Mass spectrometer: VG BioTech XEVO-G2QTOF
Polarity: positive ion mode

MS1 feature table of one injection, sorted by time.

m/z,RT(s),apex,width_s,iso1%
163.937,97,1.4e2,2,-
344.092,97,5.0e2,2,-
198.147,97,4.9e2,2,-
294.189,97,4.2e2,6,-
147.028,97,1.3e2,2,-
156.965,97,1.3e2,5,-
332.564,97,1.2e2,4,-
332.127,97,2.1e2,3,-
228.967,97,1.7e2,2,-
241.158,99,2.6e2,2,-
158.001,99,2.5e2,5,-
381.081,99,1.5e2,3,-
122.066,99,1.4e2,4,-
143.952,99,1.3e2,3,-
174.077,99,1.8e2,1,-
157.011,99,1.4e2,1,-
96.961,99,1.2e2,4,-
182.983,100,3.0e2,3,-
165.054,100,2.0e2,3,-
186.956,100,4.3e2,18,-
127.039,100,2.2e2,2,-
184.982,100,2.0e2,1,-
110.007,100,1.5e2,6,-
277.069,100,1.8e2,3,-
292.026,100,1.6e2,1,-
132.138,100,1.3e2,4,-
345.089,100,2.3e2,1,-
136.074,100,1.7e2,2,-
159.965,101,1.8e2,3,-
118.942,101,1.5e2,3,-
157.014,101,1.5e2,2,-
117.933,101,1.2e2,5,-
182.985,101,2.3e2,2,-
158.118,101,1.8e2,1,-
138.090,101,2.8e2,6,-
190.066,101,3.3e2,1,-
184.988,101,1.4e2,2,-
202.142,101,2.0e2,2,-
163.941,101,1.5e2,3,-
130.013,101,1.3e2,2,-
167.072,102,1.7e2,2,-
275.993,102,1.6e2,1,-
113.963,102,2.8e2,16,-
165.051,102,2.6e2,1,-
223.064,103,1.3e2,1,-
277.031,103,1.3e2,5,-
382.028,103,1.2e2,2,-
167.073,103,2.7e2,1,-
98.984,103,1.5e2,4,-
157.011,103,1.4e2,3,-
334.143,103,1.5e2,3,-
169.979,103,1.2e2,2,-
190.070,104,3.6e2,4,-
132.139,104,1.3e2,9,-
227.138,104,3.5e2,6,-
172.059,104,2.5e2,7,-
116.070,104,1.5e2,4,-
172.066,104,1.4e2,2,-
202.144,105,2.9e2,5,-
130.004,105,1.8e2,8,-
96.960,105,1.7e2,3,-
158.120,105,1.5e2,6,-
204.089,105,1.5e2,11,-
129.016,105,2.2e2,5,-
277.070,106,5.0e2,6,-
136.076,106,4.1e2,5,-
376.193,106,3.0e2,5,-
242.065,106,2.2e2,7,-
145.051,106,1.7e2,7,-
293.033,106,1.5e2,6,-
242.149,106,2.6e2,7,-
188.090,106,2.2e2,5,-
127.041,106,2.0e2,6,-
239.112,106,1.8e2,5,-
230.134,106,1.5e2,7,-
251.640,106,1.3e2,12,-
97.028,106,1.2e2,13,-
142.122,108,3.9e2,6,-
203.075,108,2.0e2,7,-
142.054,108,1.5e2,5,-
147.043,108,1.2e2,7,-
420.223,109,4.6e2,3,21
158.117,109,3.3e2,4,-
242.161,109,1.6e2,13,-
130.086,110,2.3e2,3,-
308.195,110,1.9e2,4,-
321.094,110,1.6e2,5,-
251.142,110,2.8e2,4,-
206.082,110,1.7e2,9,-
156.964,110,1.4e2,17,-
156.141,111,1.4e2,5,-
415.210,111,1.2e2,7,-
158.002,111,3.3e2,11,-
385.089,111,2.2e2,3,-
286.094,111,1.6e2,4,-
153.129,111,1.4e2,4,-
382.035,112,2.2e2,4,-
306.098,112,2.1e2,6,-
325.141,113,4.6e2,3,-
322.097,113,2.3e2,6,-
